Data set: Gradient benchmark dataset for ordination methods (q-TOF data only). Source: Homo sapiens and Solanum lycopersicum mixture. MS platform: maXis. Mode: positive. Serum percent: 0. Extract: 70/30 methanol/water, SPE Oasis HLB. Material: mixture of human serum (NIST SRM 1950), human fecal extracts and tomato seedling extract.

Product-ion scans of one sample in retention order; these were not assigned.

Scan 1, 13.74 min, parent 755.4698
mass_to_charge = { 583.316, 639.377, 527.259, 695.440, 640.386, 696.441, 584.321, 184.074, 647.425, 591.360, 419.231, 459.266, 648.427, 509.241, 403.201, 528.259, 592.366, 583.223, 313.272, 510.245, 535.296, 480.238, 639.302, 475.281, 479.254, 347.140, 474.286, 311.146, 697.449, 415.123, 460.274, 107.050, 495.265, 418.227, 453.298, 175.149 };
i = { 100, 85, 79, 52, 37, 36, 34, 24, 20, 19, 18, 17, 15, 15, 14, 13, 12, 11, 11, 10, 9, 9, 9, 8, 8, 8, 8, 8, 8, 7, 7, 6, 6, 6, 6, 6 };

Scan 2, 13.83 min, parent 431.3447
mass_to_charge = { 165.090, 167.069, 151.074, 177.089, 163.110, 165.053, 205.116, 175.111, 189.090, 166.093, 191.105, 429.367, 201.128, 149.093, 179.103, 219.138, 207.098, 203.104, 193.084, 137.058, 137.094, 175.069, 159.117, 181.082, 431.349, 178.091, 177.121, 179.068, 145.097, 164.115, 173.128, 191.076, 190.095, 187.109, 135.075, 139.071 };
i = { 100, 50, 31, 31, 27, 22, 21, 19, 19, 19, 17, 16, 15, 15, 14, 14, 14, 13, 12, 12, 12, 11, 11, 10, 9, 8, 8, 8, 8, 7, 7, 7, 7, 7, 7, 7 };

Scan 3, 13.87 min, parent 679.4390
mass_to_charge = { 549.312, 605.374, 493.249, 661.434, 550.318, 606.375, 495.265, 662.447, 551.321, 437.186, 513.258, 494.258, 607.379, 661.379, 439.203, 186.125, 123.113, 496.261, 511.260 };
i = { 100, 66, 44, 43, 28, 24, 21, 17, 15, 13, 7, 6, 6, 5, 5, 5, 5, 4, 4 };

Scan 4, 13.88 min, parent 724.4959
mass_to_charge = { 661.437, 605.371, 549.312, 607.385, 495.266, 551.325, 685.431, 662.443, 606.383, 679.452, 680.450, 663.451, 550.316, 686.438, 493.245, 552.330, 623.384, 608.395, 664.455, 496.264, 439.210, 553.333, 567.321, 511.257, 455.196, 494.251, 177.113, 437.192, 300.108, 681.460, 568.325, 383.158, 679.356, 609.371, 262.248, 593.459 };
i = { 100, 78, 71, 61, 58, 57, 56, 39, 32, 31, 25, 22, 22, 18, 18, 18, 15, 14, 12, 11, 11, 9, 9, 9, 8, 7, 7, 7, 5, 5, 5, 5, 5, 4, 4, 4 };

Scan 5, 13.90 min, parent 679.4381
mass_to_charge = { 549.311, 605.375, 493.251, 661.438, 550.316, 495.266, 606.377, 511.259, 439.201, 437.186, 567.326, 494.257, 662.446, 551.323, 496.270, 607.392, 679.446, 568.329, 623.391, 663.445, 552.337, 624.386 };
i = { 100, 81, 63, 38, 34, 31, 29, 26, 19, 18, 18, 16, 16, 16, 11, 11, 10, 7, 7, 5, 5, 5 };

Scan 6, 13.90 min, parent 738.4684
mass_to_charge = { 623.387, 567.320, 511.263, 679.451, 568.335, 439.199, 495.264, 624.388, 512.256, 551.329, 680.438, 493.249, 607.401, 569.307, 496.267, 306.271, 625.387, 701.426, 383.139, 455.187, 552.328, 384.140, 304.264, 586.315, 497.275, 585.353, 304.243, 647.461, 437.200, 295.150, 609.449, 647.404, 736.566, 175.127, 641.401, 365.177 };
i = { 100, 100, 65, 56, 32, 25, 25, 24, 22, 18, 14, 12, 10, 10, 10, 10, 9, 9, 9, 9, 8, 7, 6, 6, 6, 6, 6, 5, 5, 5, 5, 5, 5, 5, 5, 5 };

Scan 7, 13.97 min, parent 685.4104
mass_to_charge = { 683.531, 355.071, 299.065, 575.508, 223.061, 263.237, 313.273, 225.040, 123.041, 283.026, 576.521, 197.078, 339.294, 117.091, 207.033, 430.093, 97.099, 154.990 };
i = { 100, 45, 44, 44, 32, 21, 20, 17, 17, 16, 16, 15, 14, 14, 14, 13, 13, 13 };

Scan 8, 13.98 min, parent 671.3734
mass_to_charge = { 671.383, 311.171, 337.140, 181.082, 175.148, 247.126, 239.080, 414.302, 109.070, 337.167 };
i = { 100, 1, 1, 1, 1, 1, 1, 1, 1, 1 };

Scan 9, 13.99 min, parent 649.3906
mass_to_charge = { 537.275, 387.170, 593.339, 538.279, 363.166, 388.174, 481.211, 495.268, 331.109, 647.428, 307.108, 594.341, 175.108, 439.200, 539.282, 551.335, 482.219, 419.233, 443.233, 591.355, 364.178, 647.377, 479.236, 535.286, 383.137, 537.190, 308.112, 389.160, 163.148, 281.097, 310.106, 595.340, 349.112, 444.233, 594.246, 137.128 };
i = { 100, 76, 62, 35, 34, 30, 29, 24, 22, 21, 21, 20, 18, 12, 10, 8, 8, 8, 7, 7, 7, 7, 6, 5, 5, 5, 5, 5, 5, 5, 5, 5, 5, 4, 4, 4 };

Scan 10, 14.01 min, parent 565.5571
mass_to_charge = { 282.280, 310.309, 283.283, 311.312, 281.295, 299.304, 327.335, 309.327, 251.101, 300.310, 106.062, 197.075 };
i = { 100, 92, 31, 25, 22, 21, 19, 12, 6, 5, 5, 5 };

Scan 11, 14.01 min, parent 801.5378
mass_to_charge = { 801.549, 521.305, 337.273, 522.313, 237.109, 700.414, 123.047, 123.094 };
i = { 100, 27, 8, 8, 5, 5, 4, 4 };

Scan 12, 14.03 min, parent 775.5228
mass_to_charge = { 775.532, 497.308, 519.294, 520.297, 498.309, 313.272, 203.053, 337.275, 475.322, 185.040, 336.255, 239.237, 127.039, 335.259 };
i = { 100, 15, 15, 4, 3, 3, 1, 1, 1, 1, 1, 1, 1, 1 };

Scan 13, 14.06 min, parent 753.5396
mass_to_charge = { 313.273, 335.257, 261.221, 314.276, 647.429, 573.483, 135.115, 336.262, 239.233, 583.320, 345.246, 95.086, 237.150, 317.238, 405.222, 163.147, 133.102, 369.247, 145.100, 648.420, 262.224, 279.230, 173.131, 97.101, 357.242, 137.132, 131.088, 649.433, 629.462, 291.229, 149.135, 107.085, 125.098, 147.118, 259.200, 127.077 };
i = { 100, 74, 21, 18, 18, 16, 13, 10, 9, 9, 7, 7, 6, 6, 6, 6, 6, 6, 6, 6, 6, 6, 5, 5, 5, 5, 5, 5, 5, 5, 5, 4, 4, 4, 4, 4 };

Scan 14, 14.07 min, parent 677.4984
mass_to_charge = { 435.283, 590.477, 659.494, 591.476, 605.367, 493.250, 348.254, 549.312, 495.262, 436.287, 417.275, 128.030, 511.252, 439.207, 660.495, 572.459, 550.308, 661.424, 567.319, 437.287, 607.387, 617.510, 383.140, 163.149, 623.389, 606.369, 663.438, 551.322, 675.493, 135.110, 237.108, 573.466, 494.263, 615.518 };
i = { 100, 58, 26, 23, 19, 18, 18, 17, 16, 16, 15, 13, 13, 12, 10, 9, 8, 7, 6, 6, 6, 6, 6, 6, 6, 5, 5, 5, 5, 5, 5, 5, 4, 4 };

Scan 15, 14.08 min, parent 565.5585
mass_to_charge = { 282.279, 310.310, 311.313, 299.306, 283.280, 327.337, 281.296, 309.324, 300.306 };
i = { 100, 99, 23, 20, 19, 19, 17, 15, 4 };

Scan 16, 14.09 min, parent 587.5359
mass_to_charge = { 558.015, 475.996, 455.990, 559.003, 109.099, 313.272, 393.957, 494.029, 271.114, 538.029, 413.989, 261.216, 495.991, 173.134, 488.399, 573.480, 503.050 };
i = { 100, 26, 16, 13, 12, 12, 11, 10, 9, 9, 9, 8, 8, 7, 7, 7, 7 };

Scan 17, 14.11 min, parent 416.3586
mass_to_charge = { 151.072, 150.066, 191.105, 152.079, 119.085, 177.089, 123.082, 192.114, 121.068, 187.106 };
i = { 100, 20, 20, 15, 10, 9, 6, 6, 5, 5 };

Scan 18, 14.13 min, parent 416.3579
mass_to_charge = { 151.074, 191.106, 150.066, 152.079, 177.090, 122.072 };
i = { 100, 26, 21, 14, 7, 4 };

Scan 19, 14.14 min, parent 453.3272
mass_to_charge = { 187.036, 188.038, 235.126, 261.151, 281.134 };
i = { 100, 12, 6, 6, 5 };

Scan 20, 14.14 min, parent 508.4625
mass_to_charge = { 236.237, 224.238, 254.245, 237.236, 242.235, 267.128, 256.270 };
i = { 100, 23, 20, 9, 8, 7, 5 };

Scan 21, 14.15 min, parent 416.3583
mass_to_charge = { 151.074, 191.106, 150.067, 416.364, 152.080, 177.091, 123.079 };
i = { 100, 23, 18, 14, 13, 4, 4 };

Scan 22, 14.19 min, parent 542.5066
mass_to_charge = { 270.279, 252.269, 524.502, 272.259, 525.506, 271.284, 240.269, 506.490, 253.271, 109.098, 273.258, 254.252, 123.116, 256.265, 507.500, 526.513 };
i = { 100, 79, 74, 24, 23, 20, 18, 12, 11, 7, 7, 7, 5, 5, 5, 5 };

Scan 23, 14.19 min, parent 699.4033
mass_to_charge = { 699.413, 414.298, 237.102, 415.296, 564.500, 267.207, 697.577, 163.994, 121.099, 109.098, 323.159, 214.888, 343.163 };
i = { 100, 10, 4, 4, 4, 3, 3, 3, 3, 3, 3, 3, 3 };

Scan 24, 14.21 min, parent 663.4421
mass_to_charge = { 495.265, 551.330, 439.202, 607.394, 496.267, 552.330, 440.213, 608.390, 663.441, 383.144, 497.273, 553.333 };
i = { 100, 45, 35, 24, 18, 16, 12, 10, 6, 5, 5, 5 };

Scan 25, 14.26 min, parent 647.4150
mass_to_charge = { 535.296, 647.423, 591.358, 536.302, 479.236, 592.370, 423.168, 480.246, 593.366, 481.221, 363.164, 537.291, 593.340, 137.058, 424.181, 645.519, 403.198, 367.115 };
i = { 100, 82, 67, 42, 39, 22, 16, 12, 9, 9, 7, 7, 6, 5, 5, 5, 5, 5 };

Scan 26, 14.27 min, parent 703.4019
mass_to_charge = { 671.383, 672.384, 701.430, 703.405, 645.369, 483.226, 685.389, 484.235, 575.508, 293.087, 673.389, 481.249, 700.404, 629.331, 313.277, 686.406, 631.300 };
i = { 100, 43, 26, 21, 17, 16, 7, 7, 6, 6, 6, 6, 5, 5, 4, 4, 4 };

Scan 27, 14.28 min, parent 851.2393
mass_to_charge = { 355.072, 299.062, 223.065, 371.098, 359.029, 356.071, 285.009, 429.090, 357.066, 373.080, 300.063, 225.043, 360.028, 281.050, 361.026, 445.116, 430.092, 286.008, 372.103, 167.056, 358.076, 297.090, 298.089, 303.019, 415.043, 147.066, 239.094, 446.113, 227.041, 287.008, 224.061, 301.061 };
i = { 100, 42, 39, 36, 33, 25, 24, 22, 22, 15, 14, 12, 12, 10, 10, 10, 9, 8, 7, 7, 5, 5, 5, 5, 5, 5, 5, 5, 4, 4, 4, 4 };

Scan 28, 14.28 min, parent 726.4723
mass_to_charge = { 647.421, 685.435, 648.421, 591.361, 686.429, 535.292, 592.362, 496.275, 495.267, 551.333, 683.411, 664.451, 597.482, 649.427, 609.381, 552.326, 687.457, 593.363, 661.435, 536.306, 685.377, 591.280, 439.202, 551.285 };
i = { 100, 45, 36, 31, 19, 13, 12, 10, 10, 9, 9, 9, 9, 8, 7, 6, 6, 6, 5, 5, 5, 5, 5, 4 };

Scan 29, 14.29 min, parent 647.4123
mass_to_charge = { 535.297, 591.359, 647.421, 479.234, 592.364, 536.303, 423.172, 480.240, 537.298, 593.367, 424.165, 367.114 };
i = { 100, 97, 78, 51, 44, 29, 21, 13, 10, 9, 5, 4 };

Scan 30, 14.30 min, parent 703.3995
mass_to_charge = { 671.385, 672.386, 703.408, 701.430, 483.226, 685.392, 645.360, 686.400, 673.404, 646.344, 293.092, 575.508, 497.279, 647.361, 627.390, 483.175, 495.251 };
i = { 100, 43, 26, 25, 13, 11, 10, 9, 8, 7, 6, 5, 5, 5, 5, 4, 4 };

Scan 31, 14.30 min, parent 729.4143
mass_to_charge = { 647.425, 685.436, 686.434, 591.359, 648.421, 683.419, 535.301, 649.436, 195.138, 592.363, 536.285, 684.433, 313.277, 109.101, 115.074, 479.234, 123.033, 277.173, 151.039, 248.238, 687.418, 427.250, 551.314, 727.665, 165.090, 116.079, 363.111, 411.348, 394.086 };
i = { 100, 68, 53, 53, 46, 35, 33, 26, 23, 20, 17, 16, 14, 14, 13, 12, 10, 10, 10, 9, 9, 9, 9, 9, 8, 8, 8, 8, 7 };

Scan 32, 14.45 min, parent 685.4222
mass_to_charge = { 575.505, 414.297, 669.488, 313.273, 576.496, 683.520, 137.052, 97.102, 683.441, 149.095, 193.081, 250.084, 229.171 };
i = { 100, 66, 61, 59, 56, 52, 49, 49, 48, 47, 44, 44, 43 };

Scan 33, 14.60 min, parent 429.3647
mass_to_charge = { 165.091, 177.091, 191.107, 205.121, 166.096, 219.136, 164.082, 163.111, 149.093, 175.110, 206.125, 135.079, 201.126, 137.095, 187.113, 177.127, 233.156, 121.102, 139.075, 192.107 };
i = { 100, 23, 23, 20, 13, 10, 9, 8, 8, 8, 6, 6, 6, 6, 5, 5, 5, 4, 4, 4 };

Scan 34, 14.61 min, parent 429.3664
mass_to_charge = { 165.090, 205.122, 164.083, 177.090, 191.106, 163.112, 166.093, 149.095, 219.139, 429.372, 137.095, 175.110, 233.154 };
i = { 100, 21, 18, 18, 16, 11, 10, 9, 8, 7, 6, 4, 4 };

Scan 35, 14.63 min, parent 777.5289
mass_to_charge = { 497.306, 521.309, 255.116, 313.269, 337.274, 389.252, 181.085, 117.093, 342.731, 129.055, 245.089, 775.407 };
i = { 100, 67, 31, 29, 26, 25, 24, 24, 23, 23, 23, 23 };

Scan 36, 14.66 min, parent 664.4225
mass_to_charge = { 495.267, 439.205, 551.329, 607.396, 552.338, 405.352, 496.272, 203.175, 213.162, 189.165, 527.388, 608.392, 123.114, 109.098, 138.053, 190.166, 406.354, 227.178, 201.168, 267.204, 383.142, 269.220, 173.132, 440.210, 81.070, 175.151, 187.145, 528.379, 542.403, 120.048 };
i = { 100, 40, 39, 24, 21, 20, 20, 17, 14, 12, 11, 10, 10, 9, 9, 8, 8, 8, 7, 7, 7, 6, 6, 6, 6, 6, 4, 4, 4, 4 };

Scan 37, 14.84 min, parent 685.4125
mass_to_charge = { 209.082, 237.110, 313.271, 179.074, 683.556, 93.067, 548.509, 123.038, 196.093, 211.086, 123.077, 211.124 };
i = { 100, 93, 91, 88, 83, 78, 74, 74, 69, 69, 68, 64 };

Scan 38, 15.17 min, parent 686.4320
mass_to_charge = { 686.438, 195.097, 130.155, 219.025, 403.311, 571.186, 627.358 };
i = { 100, 8, 7, 6, 4, 4, 4 };

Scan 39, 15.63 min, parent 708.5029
mass_to_charge = { 551.329, 495.261, 607.390, 496.271, 663.453, 552.327, 439.198, 664.445, 608.386, 665.458, 553.336, 607.323, 497.270, 383.126, 440.202, 609.402, 597.490, 495.207, 251.131, 595.476 };
i = { 100, 85, 67, 50, 37, 33, 29, 25, 24, 9, 8, 8, 7, 6, 6, 6, 5, 4, 4, 4 };

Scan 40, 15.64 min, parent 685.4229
mass_to_charge = { 620.424, 329.155, 239.030, 337.168, 237.106, 191.071 };
i = { 100, 87, 79, 79, 76, 72 };
